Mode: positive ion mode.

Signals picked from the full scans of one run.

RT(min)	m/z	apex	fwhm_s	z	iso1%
0.70	146.168	4.2e2	4	-	-
0.72	198.941	8.9e2	4	-	-
0.72	223.992	7.0e2	3	-	-
0.72	182.967	4.4e2	4	-	-
0.72	200.975	4.2e2	3	-	-
0.72	398.908	3.8e2	4	-	-
0.72	111.014	3.8e2	5	-	-
0.72	640.880	3.2e2	3	1	64
0.72	312.924	3.2e2	4	-	-
0.72	225.993	2.9e2	4	-	-
0.72	224.997	2.7e2	4	-	-
0.72	638.881	2.6e2	4	-	-
0.72	639.880	2.5e2	3	-	-
0.72	414.888	2.3e2	4	-	-
0.72	655.863	2.3e2	4	-	-
0.72	427.905	2.2e2	3	-	-
0.72	384.930	2.1e2	3	-	-
0.72	400.910	2.1e2	4	1	40
0.73	110.003	8.3e2	3	-	-
0.73	442.879	6.4e2	4	1	38
0.73	214.922	5.6e2	4	-	-
0.73	556.859	5.1e2	4	1	58
0.73	125.989	4.6e2	5	-	-
0.73	426.903	4.3e2	4	-	-
0.73	458.858	4.1e2	4	-	-
0.73	572.836	3.6e2	3	1	42
0.73	328.902	3.6e2	4	1	23
0.73	670.837	3.2e2	3	-	-
0.73	654.859	3.2e2	3	-	-
0.73	239.973	3.1e2	4	1	19
0.73	656.860	3.0e2	3	1	65
0.73	540.882	2.7e2	3	-	-
0.73	428.903	2.5e2	3	-	-
0.73	642.868	2.5e2	3	-	-
0.73	114.992	2.4e2	4	-	-
0.73	671.837	2.4e2	3	-	-
0.73	199.948	2.2e2	4	-	-
0.73	202.977	2.1e2	4	-	-
0.73	216.956	2.1e2	4	-	-
0.73	686.818	2.0e2	3	-	-
0.73	542.881	2.0e2	4	-	-
0.74	112.011	3.6e2	4	1	8
0.74	382.931	2.4e2	4	-	-
0.74	131.133	3.3e2	4	-	-
0.75	116.074	2.7e2	2	-	-
0.76	320.871	7.2e2	3	-	-
0.77	336.847	8.1e2	2	-	-
0.77	322.870	4.8e2	2	-	-
0.77	236.911	2.4e2	2	-	-
0.79	632.649	4.7e2	2	-	-
0.79	710.655	4.1e2	2	-	-
0.79	800.573	3.6e2	2	-	-
0.79	880.576	3.1e2	2	-	-
0.79	884.535	3.0e2	2	-	-
0.79	464.733	2.7e2	2	-	-
0.80	290.849	3.3e3	3	-	-
0.80	542.730	2.1e3	3	-	-
0.80	206.884	1.8e3	2	-	-
0.80	458.770	1.5e3	3	-	-
0.80	292.851	1.2e3	3	-	-
0.80	544.729	1.2e3	2	-	-
0.80	122.926	1.1e3	4	-	-
0.80	460.770	7.6e2	3	-	-
0.80	208.890	7.3e2	3	-	-
0.80	626.694	4.4e2	3	-	-
0.80	794.612	4.1e2	2	-	-
0.80	124.928	2.4e2	3	-	-
0.80	208.979	4.1e2	3	-	-
0.80	700.625	2.4e2	2	-	-
0.80	616.666	2.3e2	3	-	-
0.81	251.034	8.7e2	2	-	-
0.81	112.899	6.1e2	2	-	-
0.81	114.897	3.3e2	2	-	-
0.82	175.121	7.1e2	3	-	-
0.82	224.993	3.3e2	2	-	-
0.82	210.979	2.2e2	2	-	-
0.83	185.036	1.1e3	2	-	-
0.83	323.945	5.6e2	2	-	-
0.83	213.080	2.4e2	3	-	-
0.84	130.049	6.4e2	4	-	-
0.84	147.078	5.0e2	4	-	-
0.84	139.919	3.0e2	2	-	-
0.84	258.114	2.0e2	3	-	-
0.85	104.104	6.5e2	5	-	-
0.86	148.064	3.4e2	3	-	-
0.90	175.116	2.2e2	3	-	-
0.91	302.032	3.9e2	3	-	-
0.91	246.065	2.5e2	4	1	21
0.92	263.021	3.6e2	7	-	-
0.93	136.046	5.6e2	3	1	11
0.93	383.081	3.3e2	4	-	-
0.94	280.088	1.2e3	2	1	17
0.94	298.099	8.5e2	2	1	16
0.94	318.044	6.1e2	3	-	-
0.94	244.096	4.9e2	3	-	-
0.94	118.035	3.8e2	2	-	-
0.94	344.088	3.4e2	2	-	-
0.94	182.035	3.2e2	2	-	-
0.94	774.085	3.1e2	3	-	-
0.94	695.081	3.0e2	2	-	-
